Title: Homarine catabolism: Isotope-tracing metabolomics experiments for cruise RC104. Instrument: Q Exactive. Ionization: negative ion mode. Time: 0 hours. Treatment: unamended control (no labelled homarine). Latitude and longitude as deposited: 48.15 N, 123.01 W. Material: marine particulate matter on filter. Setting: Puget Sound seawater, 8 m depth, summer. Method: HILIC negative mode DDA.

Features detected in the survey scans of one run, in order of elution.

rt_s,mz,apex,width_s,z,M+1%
660,264.836,1.4e4,19,-,-
660,284.800,1.3e4,17,-,-
661,160.843,5.3e4,29,-,-
661,228.806,5.3e4,23,-,-
661,131.035,4.9e4,6,-,-
661,96.953,2.9e4,12,-,-
661,187.883,2.3e4,26,-,-
661,280.805,1.2e4,9,-,-
663,186.882,8.2e4,34,-,-
663,222.814,7.1e4,29,-,-
663,93.959,5.9e4,76,-,-
663,286.106,4.4e4,14,-,-
663,171.831,4.4e4,21,-,-
663,216.856,3.6e4,13,-,-
663,96.976,3.0e4,11,-,-
663,211.279,3.0e4,21,-,-
663,61.998,3.0e4,49,-,-
663,160.051,2.0e4,27,-,-
663,207.846,2.0e4,29,-,-
663,205.849,1.6e4,17,-,-
663,61.002,1.3e4,14,-,-
664,114.919,9.5e4,64,-,-
664,188.879,9.4e4,40,-,-
664,206.845,7.4e4,34,-,-
664,168.831,3.1e4,13,-,-
664,199.004,1.9e4,36,-,-
664,215.859,1.5e4,36,-,-
665,217.029,2.9e4,15,-,-
665,170.881,2.5e4,14,-,-
665,189.880,2.3e4,41,-,-
665,159.844,2.2e4,30,-,-
665,282.802,1.9e4,17,-,-
665,292.958,1.9e4,28,-,-
665,61.026,1.7e4,9,-,-
665,213.862,1.6e4,39,-,-
665,198.808,1.6e4,14,-,-
665,250.835,1.5e4,14,-,-
665,176.825,1.3e4,13,-,-
667,61.115,7.1e4,5,-,-
667,166.834,5.4e4,41,-,-
667,164.837,3.2e4,25,-,-
667,312.130,2.6e4,15,-,-
667,284.267,1.7e4,27,-,-
667,202.860,1.6e4,10,-,-
667,119.034,1.5e4,18,-,-
667,96.986,1.5e4,9,-,-
667,118.950,1.3e4,13,-,-
667,72.992,1.2e4,20,-,-
668,74.961,3.5e4,22,-,-
668,110.933,3.5e4,39,-,-
668,65.997,2.8e4,17,-,-
668,84.019,1.9e4,35,-,-
669,215.032,7.9e4,20,-,-
669,166.836,4.9e4,23,-,-
669,157.051,3.1e4,8,-,-
669,163.838,3.1e4,26,-,-
669,172.831,2.2e4,25,-,-
669,168.884,2.1e4,35,-,-
669,146.035,1.3e4,21,-,-
671,183.930,8.0e4,35,-,-
671,82.028,7.0e4,11,-,-
671,65.013,6.7e4,11,-,-
671,122.035,6.0e4,10,-,-
671,68.013,5.6e4,13,-,-
671,111.055,5.1e4,5,-,-
671,107.024,4.2e4,11,-,-
671,124.050,4.1e4,18,-,-
671,71.013,3.7e4,46,-,-
671,159.067,3.0e4,14,-,-
671,125.034,2.8e4,10,-,-
671,246.870,2.4e4,14,-,-
671,185.927,2.2e4,23,-,-
671,171.914,2.0e4,27,-,-
671,66.008,2.0e4,7,-,-
671,69.008,1.8e4,25,-,-
671,228.872,1.8e4,10,-,-
671,140.045,1.7e4,20,-,-
671,132.951,1.5e4,13,-,-
671,248.867,1.3e4,6,-,-
671,138.030,1.3e4,11,-,-
672,158.846,7.5e4,31,-,-
672,184.893,3.3e4,19,-,-
672,96.921,3.3e4,6,-,-
672,155.865,3.0e4,35,-,-
672,198.078,1.7e4,6,-,-
672,172.841,1.5e4,18,-,-
672,230.901,1.3e4,16,-,-
673,168.835,7.5e4,35,-,-
673,61.115,6.6e4,7,-,-
673,226.907,3.6e4,15,-,-
673,228.904,3.6e4,10,-,-
673,186.890,2.0e4,30,-,-
673,61.014,2.0e4,35,-,-
673,226.874,1.5e4,12,-,-
674,172.829,7.8e4,20,-,-
674,152.947,5.6e4,10,1,20
674,201.801,5.6e4,17,-,-
674,208.940,4.2e4,7,-,-
674,166.927,3.7e4,11,-,-
674,151.950,3.6e4,11,-,-
674,174.828,3.4e4,20,-,-
674,193.815,2.9e4,15,-,-
674,159.067,2.8e4,20,-,-
674,121.028,2.6e4,17,-,-
674,210.938,2.4e4,9,-,-
674,119.946,2.0e4,9,-,-
674,177.844,1.9e4,5,-,-
674,208.908,1.7e4,9,-,-
674,189.857,1.6e4,6,-,-
676,190.942,2.4e4,8,-,-
676,168.924,1.8e4,10,-,-
676,224.918,1.7e4,5,-,-
676,209.941,1.7e4,5,-,-
676,212.122,1.4e4,20,-,-
677,97.972,4.1e4,18,-,-
677,133.040,1.5e4,21,-,-
677,142.916,1.4e4,6,-,-
678,94.963,1.8e4,15,-,-
678,61.036,1.4e4,9,-,-
680,115.039,3.8e4,21,-,-
680,243.098,2.2e4,17,-,-
681,95.975,6.0e4,36,-,-
681,61.115,5.8e4,7,-,-
681,212.017,3.4e4,32,-,-
681,113.023,1.8e4,38,-,-
682,101.059,4.4e4,133,-,-
682,125.899,1.7e4,26,-,-
682,322.918,1.3e4,9,-,-
683,197.021,2.1e4,14,-,-
683,280.905,1.5e4,9,-,-
683,256.095,1.4e4,17,-,-
683,220.944,1.4e4,7,-,-
683,221.154,1.4e4,13,-,-
683,143.034,1.2e4,13,-,-
685,171.005,5.8e4,16,-,-
685,123.901,4.9e4,26,-,-
685,85.028,4.0e4,58,-,-
685,211.912,2.4e4,18,-,-
685,157.000,1.5e4,59,-,-
686,88.039,9.4e4,31,-,-
686,61.017,4.0e4,10,-,-
686,82.953,2.4e4,39,-,-
686,264.910,1.4e4,9,-,-
686,171.138,1.3e4,21,-,-
687,129.018,9.2e4,27,-,-
687,61.017,6.6e4,9,-,-
687,163.986,2.2e4,22,-,-
687,194.905,2.0e4,14,-,-
687,157.061,2.0e4,24,-,-
687,212.236,1.9e4,28,-,-
687,212.026,1.5e4,35,-,-
687,112.039,1.2e4,30,-,-
689,318.096,5.0e4,18,-,-
689,173.957,2.3e4,17,-,-
689,232.924,1.3e4,10,-,-
689,211.786,1.3e4,14,-,-
690,61.115,8.2e4,16,-,-
690,116.927,6.0e4,117,-,-
690,171.067,5.5e4,6,-,-
690,235.953,5.4e4,14,-,-
690,211.279,4.5e4,16,-,-
690,212.874,4.3e4,31,-,-
690,212.132,3.3e4,18,-,-
690,149.046,2.9e4,20,-,-
690,175.062,2.4e4,10,-,-
690,198.078,2.1e4,8,-,-
690,174.954,1.8e4,17,-,-
690,79.956,1.6e4,12,-,-
690,138.030,1.6e4,30,-,-
690,110.043,1.5e4,12,-,-
690,216.088,1.5e4,10,-,-
690,190.072,1.5e4,36,-,-
690,250.963,1.2e4,61,-,-
691,80.915,7.4e4,82,-,-
691,101.023,3.1e4,29,-,-
691,78.966,2.5e4,9,-,-
691,165.040,1.2e4,17,-,-
693,154.946,5.3e4,14,-,-
693,208.934,3.0e4,13,-,-
693,98.948,2.8e4,63,-,-
693,114.900,2.8e4,61,-,-
693,150.937,1.9e4,19,-,-
694,61.001,7.9e4,7,-,-
694,212.017,3.0e4,20,-,-
694,152.970,2.1e4,27,-,-
695,77.968,2.2e4,16,-,-
695,302.921,1.3e4,68,-,-
695,116.898,1.2e4,52,-,-
695,195.946,1.2e4,14,-,-
698,116.006,1.3e4,22,-,-
698,134.985,1.3e4,65,-,-
699,61.017,4.8e4,9,-,-
699,125.899,2.5e4,34,-,-
699,267.072,1.8e4,21,-,-
699,157.011,1.5e4,34,-,-
699,145.013,1.4e4,16,-,-
699,116.898,1.3e4,35,-,-
699,203.935,1.2e4,13,-,-
700,121.028,6.2e4,12,-,-
700,293.176,1.9e4,38,-,-
700,136.978,1.4e4,75,-,-
702,96.910,1.5e4,13,-,-
702,212.123,1.5e4,30,-,-
703,95.024,4.6e4,9,-,-
703,166.022,2.0e4,32,-,-
703,133.059,1.4e4,43,-,-
703,135.066,1.2e4,12,-,-
703,165.077,1.2e4,34,-,-
703,116.019,1.2e4,21,-,-
704,331.115,5.2e4,17,-,-
704,61.036,3.4e4,20,-,-
704,208.949,3.3e4,18,-,-
704,61.998,2.2e4,16,-,-
704,290.955,1.4e4,35,-,-
704,76.997,1.4e4,31,-,-
704,287.125,1.2e4,12,-,-
706,100.984,7.6e4,37,-,-
706,61.115,6.6e4,12,-,-
706,148.112,4.1e4,201,-,-
706,211.279,4.0e4,17,-,-
706,264.910,1.5e4,39,-,-
707,121.028,9.5e4,29,-,-
707,155.999,4.8e4,77,-,-
707,136.862,2.9e4,7,-,-
707,106.942,2.5e4,39,-,-
707,256.922,1.6e4,13,-,-
707,157.997,1.5e4,83,-,-
707,255.923,1.2e4,8,-,-
708,145.061,9.1e4,19,-,-
708,111.055,4.3e4,20,-,-
708,113.034,2.2e4,31,-,-
708,127.050,2.0e4,18,-,-
708,270.065,1.6e4,48,-,-
708,203.928,1.5e4,9,-,-
708,274.944,1.5e4,29,-,-
708,61.003,1.3e4,29,-,-
708,187.062,1.3e4,12,-,-
708,261.913,1.2e4,13,-,-
710,238.948,3.1e4,54,-,-
710,90.932,2.4e4,57,-,-
710,220.944,1.4e4,26,-,-
710,266.920,1.2e4,14,-,-
711,211.279,3.8e4,9,-,-
711,241.923,1.5e4,25,-,-
712,131.035,4.1e4,9,-,-
712,212.017,3.3e4,24,-,-
712,200.953,1.5e4,67,-,-
712,298.903,1.3e4,42,-,-
712,95.060,1.2e4,16,-,-
714,150.958,2.7e4,27,-,-
714,244.925,1.9e4,14,-,-
714,232.964,1.5e4,23,-,-
714,160.953,1.3e4,114,-,-
715,257.947,2.2e4,43,-,-
715,263.911,1.9e4,20,-,-
715,129.055,1.8e4,54,-,-
715,301.924,1.6e4,62,-,-
715,264.943,1.6e4,68,-,-
715,173.045,1.6e4,31,-,-
715,280.905,1.5e4,36,-,-
715,212.877,1.3e4,16,-,-
715,257.921,1.3e4,13,-,-
716,123.901,4.8e4,112,-,-
716,214.933,3.1e4,36,-,-
716,316.901,1.7e4,25,-,-
716,194.969,1.5e4,63,-,-
717,146.035,1.9e4,16,-,-
717,135.035,1.5e4,15,-,-
717,273.925,1.4e4,11,-,-
717,289.908,1.2e4,14,-,-
717,123.019,1.2e4,19,-,-
718,346.056,1.8e4,15,-,-
718,254.913,1.5e4,24,-,-
718,147.048,1.3e4,11,-,-
720,300.924,2.4e4,16,-,-
720,288.958,2.0e4,52,-,-
720,142.916,1.9e4,7,-,-
720,92.928,1.5e4,48,-,-
720,99.924,1.5e4,52,-,-
720,146.965,1.3e4,18,-,-
720,212.025,1.3e4,13,-,-
721,66.008,2.7e4,27,-,-
721,65.997,2.5e4,40,-,-
721,255.413,1.7e4,8,-,-
721,340.916,1.7e4,62,-,-
721,255.923,1.5e4,18,-,-
721,118.003,1.5e4,42,-,-
722,61.115,7.0e4,13,-,-
722,148.051,6.1e4,18,-,-
722,163.062,5.0e4,8,-,-
722,135.982,2.3e4,54,-,-
722,322.918,1.8e4,34,-,-
722,221.154,1.6e4,25,-,-
724,61.017,5.2e4,9,-,-
724,228.069,2.1e4,118,-,-
724,131.045,2.0e4,19,-,-
725,341.109,2.1e4,21,-,-
725,253.924,1.7e4,21,-,-
725,211.067,1.2e4,31,-,-
726,166.028,1.3e4,7,-,-
726,87.019,1.2e4,63,-,-
727,141.000,7.0e4,31,-,-
727,248.965,2.2e4,17,-,-
727,230.954,1.8e4,56,-,-
727,212.025,1.7e4,20,-,-
727,261.913,1.6e4,20,-,-
727,233.934,1.3e4,16,-,-
727,221.444,1.2e4,28,-,-
728,130.040,6.4e4,10,-,-
728,105.045,6.2e4,13,-,-
728,131.035,5.7e4,6,-,-
728,171.067,3.4e4,10,-,-
728,90.008,2.8e4,6,-,-
728,137.034,2.6e4,24,-,-
728,160.051,2.5e4,4,-,-
728,144.056,2.1e4,10,-,-
728,116.024,2.0e4,38,-,-
728,173.082,1.9e4,39,-,-
728,274.909,1.8e4,29,-,-
728,206.162,1.8e4,54,-,-
728,172.062,1.8e4,26,-,-
728,171.138,1.7e4,19,-,-
728,133.040,1.7e4,45,-,-
728,110.023,1.7e4,28,-,-
728,110.043,1.6e4,26,-,-
728,135.055,1.5e4,67,-,-
730,118.040,4.9e4,11,-,-
730,157.051,4.8e4,6,-,-
730,133.051,4.5e4,17,-,-
730,159.067,3.3e4,10,-,-
730,189.077,2.1e4,93,-,-
730,220.944,1.9e4,18,-,-
730,61.026,1.3e4,15,-,-
730,150.030,1.2e4,34,-,-
730,184.062,1.2e4,10,-,-
731,208.949,2.9e4,20,-,-
731,117.091,1.7e4,11,-,-
732,61.026,1.8e4,72,-,-
734,254.028,1.5e4,17,-,-
735,61.115,7.7e4,9,-,-
735,212.123,1.4e4,49,-,-
737,96.976,5.8e4,31,-,-
737,143.034,1.2e4,36,-,-
737,94.912,1.2e4,70,-,-
738,226.018,3.5e4,21,-,-
738,259.994,2.3e4,19,-,-
739,168.027,4.9e4,21,-,-
739,188.022,3.2e4,15,-,-
739,74.023,2.9e4,40,-,-
739,104.034,1.5e4,20,-,-
739,299.986,1.3e4,7,-,-
740,245.017,2.0e4,20,-,-
740,304.004,1.3e4,19,-,-
741,244.016,5.7e4,22,-,-
741,246.013,2.0e4,25,-,-
741,157.011,1.4e4,14,-,-
741,96.910,1.3e4,39,-,-
741,61.004,1.3e4,45,-,-
743,131.035,5.1e4,7,-,-
743,110.035,4.9e4,6,-,-
743,202.003,4.4e4,21,-,-
743,302.026,1.5e4,17,-,-
743,199.170,1.5e4,76,-,-
743,146.035,1.3e4,19,-,-
743,146.965,1.3e4,51,-,-
744,108.019,2.8e4,25,-,-
744,187.026,2.1e4,19,-,-
744,61.036,1.7e4,11,-,-
744,129.037,1.2e4,8,-,-
744,211.787,1.2e4,22,-,-
745,61.017,4.6e4,5,-,-
745,181.013,2.4e4,22,-,-
745,154.086,1.3e4,46,-,-
747,61.115,7.5e4,14,-,-
747,211.279,4.7e4,8,-,-
747,144.974,2.6e4,45,-,-
747,94.992,2.0e4,12,-,-
747,112.039,1.4e4,27,-,-
747,76.997,1.4e4,80,-,-
747,221.154,1.3e4,34,-,-
748,65.013,7.4e4,12,-,-
748,138.066,3.6e4,25,-,-
748,212.017,3.5e4,31,-,-
748,66.008,2.5e4,5,-,-
748,284.009,2.3e4,24,-,-
748,146.096,1.9e4,34,-,-
748,503.162,1.9e4,37,-,-
748,152.045,1.7e4,43,-,-
748,100.945,1.7e4,8,-,-
748,94.029,1.6e4,62,-,-
748,115.050,1.3e4,8,-,-
748,140.045,1.2e4,11,-,-
749,141.000,5.9e4,15,-,-
749,108.055,1.8e4,15,-,-
750,148.051,5.9e4,15,-,-
750,121.039,2.6e4,28,-,-
750,159.029,1.4e4,32,-,-
750,133.040,1.3e4,11,-,-
751,132.867,4.9e4,50,-,-
751,103.919,1.6e4,71,-,-
